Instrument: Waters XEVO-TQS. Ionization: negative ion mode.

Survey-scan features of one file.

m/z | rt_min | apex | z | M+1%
324.630 | 6.56 | 1.3e8 | - | -
326.615 | 6.56 | 1.3e8 | - | -
326.551 | 6.56 | 1.3e8 | - | -
326.487 | 6.56 | 1.3e8 | - | -
326.423 | 6.56 | 1.3e8 | - | -
326.359 | 6.56 | 1.3e8 | - | -
326.295 | 6.56 | 1.3e8 | - | -
326.167 | 6.56 | 1.3e8 | - | -
326.103 | 6.56 | 1.3e8 | - | -
326.039 | 6.56 | 1.3e8 | - | -
325.975 | 6.56 | 1.3e8 | - | -
325.911 | 6.56 | 1.3e8 | - | -
325.847 | 6.56 | 1.3e8 | - | -
325.783 | 6.56 | 1.3e8 | - | -
326.231 | 6.56 | 1.3e8 | - | -
325.719 | 6.56 | 1.3e8 | - | -
325.655 | 6.56 | 1.3e8 | - | -
325.591 | 6.56 | 1.3e8 | - | -
325.527 | 6.56 | 1.3e8 | - | -
325.463 | 6.56 | 1.3e8 | - | -
325.335 | 6.56 | 1.3e8 | - | -
326.679 | 6.56 | 1.3e8 | - | -
327.128 | 6.56 | 1.0e8 | - | -
327.000 | 6.56 | 1.0e8 | - | -
327.512 | 6.56 | 7.2e7 | - | -
327.576 | 6.56 | 6.2e7 | - | -
455.245 | 6.56 | 4.0e7 | - | -
454.861 | 6.56 | 3.5e7 | - | -
455.181 | 6.56 | 3.5e7 | - | -
455.053 | 6.56 | 3.5e7 | - | -
339.869 | 6.76 | 1.3e8 | - | -
340.061 | 6.76 | 1.3e8 | - | -
340.126 | 6.76 | 1.3e8 | - | -
340.189 | 6.76 | 1.3e8 | - | -
340.318 | 6.76 | 1.3e8 | - | -
339.997 | 6.76 | 1.3e8 | - | -
340.382 | 6.76 | 1.3e8 | - | -
339.933 | 6.76 | 1.3e8 | - | -
340.446 | 6.76 | 1.3e8 | - | -
338.589 | 6.76 | 1.3e8 | - | -
340.510 | 6.76 | 1.3e8 | - | -
340.574 | 6.76 | 1.0e8 | - | -
340.638 | 6.76 | 8.4e7 | - | -
340.702 | 6.76 | 8.1e7 | - | -
340.766 | 6.76 | 6.8e7 | - | -
341.150 | 6.76 | 6.5e7 | - | -
340.958 | 6.76 | 5.8e7 | - | -
341.278 | 6.76 | 5.8e7 | - | -
341.214 | 6.76 | 5.7e7 | - | -
341.086 | 6.76 | 5.6e7 | - | -
340.894 | 6.76 | 5.6e7 | - | -
340.830 | 6.76 | 5.2e7 | - | -
341.022 | 6.76 | 5.2e7 | - | -
341.342 | 6.76 | 5.1e7 | - | -
341.406 | 6.76 | 4.5e7 | - | -
341.470 | 6.76 | 4.4e7 | - | -
338.525 | 6.76 | 4.3e7 | - | -
341.534 | 6.76 | 4.2e7 | - | -
340.254 | 6.80 | 1.3e8 | - | -
339.805 | 6.80 | 1.3e8 | - | -
338.909 | 6.80 | 1.3e8 | - | -
339.741 | 6.80 | 1.3e8 | - | -
338.845 | 6.80 | 1.3e8 | - | -
338.781 | 6.80 | 1.3e8 | - | -
338.653 | 6.80 | 1.3e8 | - | -
338.717 | 6.80 | 1.3e8 | - | -
338.973 | 6.80 | 1.3e8 | - | -
339.677 | 6.80 | 1.3e8 | - | -
339.613 | 6.80 | 1.3e8 | - | -
339.037 | 6.80 | 1.3e8 | - | -
339.101 | 6.80 | 1.3e8 | - | -
339.165 | 6.80 | 1.3e8 | - | -
339.229 | 6.80 | 1.3e8 | - | -
339.549 | 6.80 | 1.3e8 | - | -
339.293 | 6.80 | 1.3e8 | - | -
339.421 | 6.80 | 1.3e8 | - | -
339.485 | 6.80 | 1.3e8 | - | -
339.357 | 6.80 | 1.3e8 | - | -
134.834 | 6.83 | 3.7e7 | - | -
452.236 | 6.93 | 1.3e8 | - | -
452.300 | 6.93 | 1.3e8 | - | -
452.428 | 6.93 | 1.3e8 | - | -
451.916 | 6.93 | 1.2e8 | - | -
452.108 | 6.93 | 1.2e8 | - | -
452.172 | 6.93 | 1.2e8 | - | -
451.980 | 6.93 | 1.2e8 | - | -
452.492 | 6.93 | 1.2e8 | - | -
452.620 | 6.93 | 1.0e8 | - | -
452.556 | 6.93 | 1.0e8 | - | -
599.040 | 6.93 | 9.0e7 | - | -
599.360 | 6.93 | 8.8e7 | - | -
452.684 | 6.93 | 8.4e7 | - | -
539.820 | 6.97 | 1.3e8 | - | -
539.884 | 6.97 | 1.3e8 | - | -
540.268 | 6.97 | 1.3e8 | - | -
540.332 | 6.97 | 1.3e8 | - | -
540.396 | 6.97 | 1.3e8 | - | -
540.460 | 6.97 | 1.3e8 | - | -
540.588 | 6.97 | 1.3e8 | - | -
540.652 | 6.97 | 1.3e8 | - | -
540.716 | 6.97 | 1.3e8 | - | -
540.780 | 6.97 | 1.3e8 | - | -
540.844 | 6.97 | 1.3e8 | - | -
540.908 | 6.97 | 1.3e8 | - | -
540.524 | 6.97 | 1.3e8 | - | -
539.948 | 6.97 | 1.3e8 | - | -
540.012 | 6.97 | 1.3e8 | - | -
540.076 | 6.97 | 1.3e8 | - | -
540.140 | 6.97 | 1.3e8 | - | -
540.204 | 6.97 | 1.3e8 | - | -
539.756 | 6.97 | 1.3e8 | - | -
541.036 | 6.97 | 1.2e8 | - | -
540.972 | 6.97 | 1.2e8 | - | -
541.164 | 6.97 | 1.1e8 | - | -
541.100 | 6.97 | 1.0e8 | - | -
541.228 | 6.97 | 9.7e7 | - | -
541.293 | 6.97 | 9.6e7 | - | -
541.420 | 6.97 | 9.3e7 | - | -
541.356 | 6.97 | 9.2e7 | - | -
539.692 | 6.97 | 8.0e7 | - | -
480.279 | 6.97 | 7.6e7 | - | -
480.215 | 6.97 | 7.5e7 | - | -
541.677 | 6.97 | 6.7e7 | - | -
479.958 | 6.97 | 6.5e7 | - | -
480.471 | 6.97 | 6.4e7 | - | -
480.022 | 6.97 | 6.4e7 | - | -
541.741 | 6.97 | 5.4e7 | - | -
480.279 | 7.48 | 1.3e8 | - | -
480.343 | 7.48 | 1.3e8 | - | -
480.215 | 7.48 | 1.3e8 | - | -
480.086 | 7.48 | 1.3e8 | - | -
480.151 | 7.48 | 1.3e8 | - | -
480.407 | 7.48 | 1.3e8 | - | -
480.471 | 7.48 | 1.3e8 | - | -
480.022 | 7.48 | 1.2e8 | - | -
480.535 | 7.48 | 1.2e8 | - | -
479.958 | 7.48 | 1.2e8 | - | -
479.894 | 7.48 | 1.0e8 | - | -
480.599 | 7.48 | 1.0e8 | - | -
479.830 | 7.48 | 9.8e7 | - | -
480.663 | 7.48 | 9.4e7 | - | -
480.727 | 7.48 | 7.8e7 | - | -
479.766 | 7.48 | 7.7e7 | - | -
480.791 | 7.48 | 6.9e7 | - | -
480.855 | 7.48 | 6.2e7 | - | -
480.919 | 7.48 | 5.2e7 | - | -
277.248 | 7.48 | 4.9e7 | - | -
277.184 | 7.48 | 4.7e7 | - | -
276.992 | 7.48 | 4.6e7 | - | -
480.983 | 7.48 | 4.6e7 | - | -
277.312 | 7.48 | 4.5e7 | - | -
276.928 | 7.48 | 4.4e7 | - | -
277.376 | 7.48 | 4.4e7 | - | -
277.056 | 7.48 | 4.4e7 | - | -
277.440 | 7.48 | 4.3e7 | - | -
276.864 | 7.48 | 4.3e7 | - | -
567.926 | 7.51 | 1.3e8 | - | -
568.054 | 7.51 | 1.3e8 | - | -
568.118 | 7.51 | 1.3e8 | - | -
568.182 | 7.51 | 1.3e8 | - | -
568.246 | 7.51 | 1.3e8 | - | -
568.310 | 7.51 | 1.3e8 | - | -
568.374 | 7.51 | 1.3e8 | - | -
568.502 | 7.51 | 1.3e8 | - | -
568.438 | 7.51 | 1.3e8 | - | -
567.990 | 7.51 | 1.3e8 | - | -
568.566 | 7.51 | 1.3e8 | - | -
568.694 | 7.51 | 1.3e8 | - | -
568.630 | 7.51 | 1.3e8 | - | -
567.862 | 7.51 | 1.3e8 | - | -
568.758 | 7.51 | 1.2e8 | - | -
568.822 | 7.51 | 1.1e8 | - | -
567.797 | 7.51 | 1.0e8 | - | -
568.950 | 7.51 | 1.0e8 | - | -
568.886 | 7.51 | 1.0e8 | - | -
569.014 | 7.51 | 7.9e7 | - | -
569.078 | 7.51 | 7.4e7 | - | -
569.142 | 7.51 | 7.3e7 | - | -
569.206 | 7.51 | 6.8e7 | - | -
569.270 | 7.51 | 6.8e7 | - | -
569.398 | 7.51 | 5.9e7 | - | -
569.526 | 7.51 | 5.9e7 | - | -
569.334 | 7.51 | 5.9e7 | - | -
567.733 | 7.51 | 5.8e7 | - | -
569.462 | 7.51 | 5.8e7 | - | -
569.590 | 7.51 | 4.8e7 | - | -
276.800 | 7.51 | 4.2e7 | - | -
326.615 | 7.65 | 1.3e8 | - | -
326.551 | 7.65 | 6.3e7 | - | -
326.679 | 7.68 | 1.3e8 | - | -
327.256 | 7.68 | 1.3e8 | - | -
327.192 | 7.68 | 1.3e8 | - | -
327.000 | 7.68 | 1.3e8 | - | -
326.936 | 7.68 | 1.3e8 | - | -
253.428 | 7.68 | 5.6e7 | - | -
302.988 | 7.75 | 1.3e8 | - | -
302.924 | 7.75 | 1.3e8 | - | -
302.860 | 7.75 | 1.3e8 | - | -
302.796 | 7.75 | 1.3e8 | - | -
302.732 | 7.75 | 1.3e8 | - | -
303.052 | 7.75 | 1.3e8 | - | -
303.116 | 7.75 | 1.3e8 | - | -
303.565 | 7.75 | 1.3e8 | - | -
303.501 | 7.75 | 1.3e8 | - | -
303.437 | 7.75 | 1.3e8 | - | -
303.373 | 7.75 | 1.3e8 | - | -
303.309 | 7.75 | 1.3e8 | - | -
303.245 | 7.75 | 1.3e8 | - | -
303.181 | 7.75 | 1.3e8 | - | -
303.629 | 7.75 | 1.3e8 | - | -
328.856 | 7.82 | 1.3e8 | - | -
328.920 | 7.82 | 1.3e8 | - | -
328.984 | 7.82 | 1.3e8 | - | -
329.048 | 7.82 | 1.3e8 | - | -
329.113 | 7.82 | 1.3e8 | - | -
329.177 | 7.82 | 1.3e8 | - | -
329.241 | 7.82 | 1.3e8 | - | -
329.305 | 7.82 | 1.3e8 | - | -
329.433 | 7.82 | 1.3e8 | - | -
329.497 | 7.82 | 1.3e8 | - | -
329.369 | 7.82 | 1.3e8 | - | -
278.849 | 7.82 | 1.3e8 | - | -
278.785 | 7.82 | 1.3e8 | - | -
278.721 | 7.82 | 1.3e8 | - | -
279.745 | 7.82 | 1.3e8 | - | -
279.681 | 7.82 | 1.3e8 | - | -
279.617 | 7.82 | 1.3e8 | - | -
279.553 | 7.82 | 1.3e8 | - | -
279.489 | 7.82 | 1.3e8 | - | -
279.425 | 7.82 | 1.3e8 | - | -
279.361 | 7.82 | 1.3e8 | - | -
279.297 | 7.82 | 1.3e8 | - | -
279.233 | 7.82 | 1.3e8 | - | -
279.169 | 7.82 | 1.3e8 | - | -
279.105 | 7.82 | 1.3e8 | - | -
279.041 | 7.82 | 1.3e8 | - | -
278.977 | 7.82 | 1.3e8 | - | -
278.913 | 7.82 | 1.3e8 | - | -
328.792 | 7.82 | 1.3e8 | - | -
280.322 | 7.82 | 1.3e8 | - | -
278.657 | 7.82 | 1.3e8 | - | -
329.625 | 7.82 | 1.2e8 | - | -
328.728 | 7.82 | 1.2e8 | - | -
255.733 | 8.09 | 1.3e8 | - | -
325.143 | 8.09 | 1.3e8 | - | -
325.079 | 8.09 | 1.3e8 | - | -
324.951 | 8.09 | 1.3e8 | - | -
311.184 | 8.09 | 1.3e8 | - | -
325.207 | 8.09 | 1.3e8 | - | -
325.271 | 8.09 | 1.3e8 | - | -
311.248 | 8.09 | 1.3e8 | - | -
311.312 | 8.09 | 1.3e8 | - | -
325.335 | 8.09 | 1.2e8 | - | -
325.015 | 8.09 | 1.2e8 | - | -
311.120 | 8.09 | 1.2e8 | - | -
325.399 | 8.09 | 1.2e8 | - | -
324.823 | 8.09 | 1.2e8 | - | -
311.376 | 8.09 | 1.2e8 | - | -
324.887 | 8.09 | 1.2e8 | - | -
311.056 | 8.09 | 1.1e8 | - | -
310.928 | 8.09 | 1.1e8 | - | -
325.463 | 8.09 | 1.1e8 | - | -
310.992 | 8.09 | 1.1e8 | - | -
324.759 | 8.09 | 1.1e8 | - | -
310.800 | 8.09 | 1.0e8 | - | -
310.864 | 8.09 | 9.3e7 | - | -
311.440 | 8.09 | 9.2e7 | - | -
324.695 | 8.09 | 9.2e7 | - | -
325.527 | 8.09 | 8.8e7 | - | -
310.736 | 8.09 | 8.5e7 | - | -
311.504 | 8.09 | 8.0e7 | - | -
339.037 | 8.09 | 7.9e7 | - | -
339.165 | 8.09 | 7.8e7 | - | -
339.229 | 8.09 | 7.6e7 | - | -
338.909 | 8.09 | 7.5e7 | - | -
338.973 | 8.09 | 7.5e7 | - | -
325.591 | 8.09 | 7.4e7 | - | -
339.101 | 8.09 | 7.3e7 | - | -
338.845 | 8.09 | 6.9e7 | - | -
311.568 | 8.09 | 6.8e7 | - | -
310.672 | 8.09 | 6.6e7 | - | -
339.357 | 8.09 | 6.6e7 | - | -
324.630 | 8.09 | 6.5e7 | - | -
339.293 | 8.09 | 6.3e7 | - | -
325.655 | 8.09 | 6.2e7 | - | -
339.485 | 8.09 | 6.2e7 | - | -
339.421 | 8.09 | 5.9e7 | - | -
311.632 | 8.09 | 5.2e7 | - | -
338.781 | 8.09 | 5.1e7 | - | -
297.034 | 8.09 | 4.8e7 | - | -
339.549 | 8.09 | 4.6e7 | - | -
297.162 | 8.09 | 4.6e7 | - | -
297.290 | 8.09 | 4.5e7 | - | -
339.613 | 8.09 | 4.4e7 | - | -
297.226 | 8.09 | 4.3e7 | - | -
325.719 | 8.09 | 4.3e7 | - | -
296.841 | 8.09 | 4.3e7 | - | -
297.098 | 8.09 | 4.2e7 | - | -
296.970 | 8.09 | 4.0e7 | - | -
325.783 | 8.09 | 3.8e7 | - | -
296.906 | 8.09 | 3.7e7 | - | -
296.777 | 8.09 | 3.7e7 | - | -
325.847 | 8.09 | 3.5e7 | - | -
296.713 | 8.09 | 3.4e7 | - | -
254.837 | 8.12 | 1.3e8 | - | -
254.901 | 8.12 | 1.3e8 | - | -
254.965 | 8.12 | 1.3e8 | - | -
255.029 | 8.12 | 1.3e8 | - | -
255.093 | 8.12 | 1.3e8 | - | -
255.157 | 8.12 | 1.3e8 | - | -
255.221 | 8.12 | 1.3e8 | - | -
255.605 | 8.12 | 1.3e8 | - | -
255.541 | 8.12 | 1.3e8 | - | -
255.477 | 8.12 | 1.3e8 | - | -
255.413 | 8.12 | 1.3e8 | - | -
255.349 | 8.12 | 1.3e8 | - | -
255.285 | 8.12 | 1.3e8 | - | -
254.773 | 8.12 | 1.3e8 | - | -
281.538 | 8.16 | 1.3e8 | - | -
281.474 | 8.16 | 1.3e8 | - | -
281.090 | 8.16 | 1.3e8 | - | -
280.962 | 8.16 | 1.3e8 | - | -
280.898 | 8.16 | 1.3e8 | - | -
280.834 | 8.16 | 1.3e8 | - | -
178.828 | 8.16 | 4.0e7 | - | -
178.700 | 8.16 | 3.9e7 | - | -
178.892 | 8.16 | 3.6e7 | - | -
178.636 | 8.16 | 3.5e7 | - | -
281.410 | 8.19 | 1.3e8 | - | -
281.346 | 8.19 | 1.3e8 | - | -
281.282 | 8.19 | 1.3e8 | - | -
281.218 | 8.19 | 1.3e8 | - | -
281.154 | 8.19 | 1.3e8 | - | -
281.026 | 8.19 | 1.3e8 | - | -
178.764 | 8.19 | 3.7e7 | - | -
179.020 | 8.19 | 3.4e7 | - | -
521.189 | 8.26 | 5.2e7 | - | -
521.381 | 8.26 | 5.1e7 | - | -
521.253 | 8.26 | 5.1e7 | - | -
475.157 | 8.26 | 4.9e7 | - | -
475.093 | 8.26 | 4.9e7 | - | -
521.445 | 8.26 | 4.9e7 | - | -
521.061 | 8.26 | 4.8e7 | - | -
475.285 | 8.26 | 4.8e7 | - | -
475.349 | 8.26 | 4.7e7 | - | -
521.318 | 8.26 | 4.6e7 | - | -
521.125 | 8.26 | 4.6e7 | - | -
475.221 | 8.26 | 4.4e7 | - | -
520.997 | 8.26 | 4.2e7 | - | -
475.029 | 8.26 | 4.2e7 | - | -
475.413 | 8.26 | 4.2e7 | - | -
475.477 | 8.26 | 4.1e7 | - | -
474.965 | 8.26 | 4.1e7 | - | -
475.605 | 8.26 | 3.9e7 | - | -
475.541 | 8.26 | 3.8e7 | - | -
521.574 | 8.26 | 3.8e7 | - | -
474.901 | 8.26 | 3.8e7 | - | -
766.195 | 8.33 | 4.2e7 | - | -
803.966 | 8.33 | 3.8e7 | - | -
804.478 | 8.36 | 7.6e7 | - | -
804.414 | 8.36 | 6.7e7 | - | -
804.222 | 8.36 | 6.6e7 | - | -
804.606 | 8.36 | 6.6e7 | - | -
804.158 | 8.36 | 6.2e7 | - | -
804.734 | 8.36 | 6.0e7 | - | -
804.670 | 8.36 | 5.8e7 | - | -
766.387 | 8.36 | 5.2e7 | - | -
804.030 | 8.36 | 5.1e7 | - | -
766.515 | 8.36 | 4.8e7 | - | -
805.246 | 8.36 | 4.6e7 | - | -
805.310 | 8.36 | 4.5e7 | - | -
766.131 | 8.36 | 3.9e7 | - | -
766.707 | 8.36 | 3.9e7 | - | -
766.067 | 8.36 | 3.7e7 | - | -
766.771 | 8.36 | 3.5e7 | - | -
804.542 | 8.39 | 7.8e7 | - | -
804.350 | 8.39 | 6.8e7 | - | -
804.286 | 8.39 | 6.8e7 | - | -
804.094 | 8.39 | 5.8e7 | - | -
804.862 | 8.39 | 5.4e7 | - | -
802.429 | 8.39 | 5.1e7 | - | -
802.557 | 8.39 | 5.0e7 | - | -
766.579 | 8.39 | 4.9e7 | - | -
805.182 | 8.39 | 4.8e7 | - | -
802.621 | 8.39 | 4.7e7 | - | -
804.990 | 8.39 | 4.7e7 | - | -
804.926 | 8.39 | 4.5e7 | - | -
805.118 | 8.39 | 4.5e7 | - | -
805.054 | 8.39 | 4.4e7 | - | -
766.643 | 8.39 | 3.9e7 | - | -
805.374 | 8.39 | 3.9e7 | - | -
805.438 | 8.39 | 3.7e7 | - | -
805.630 | 8.39 | 3.5e7 | - | -
805.502 | 8.39 | 3.4e7 | - | -
830.149 | 8.43 | 1.2e8 | - | -
830.981 | 8.43 | 9.1e7 | - | -
802.365 | 8.43 | 5.6e7 | - | -
802.493 | 8.43 | 5.2e7 | - | -
766.323 | 8.43 | 5.2e7 | - | -
802.301 | 8.43 | 5.0e7 | - | -
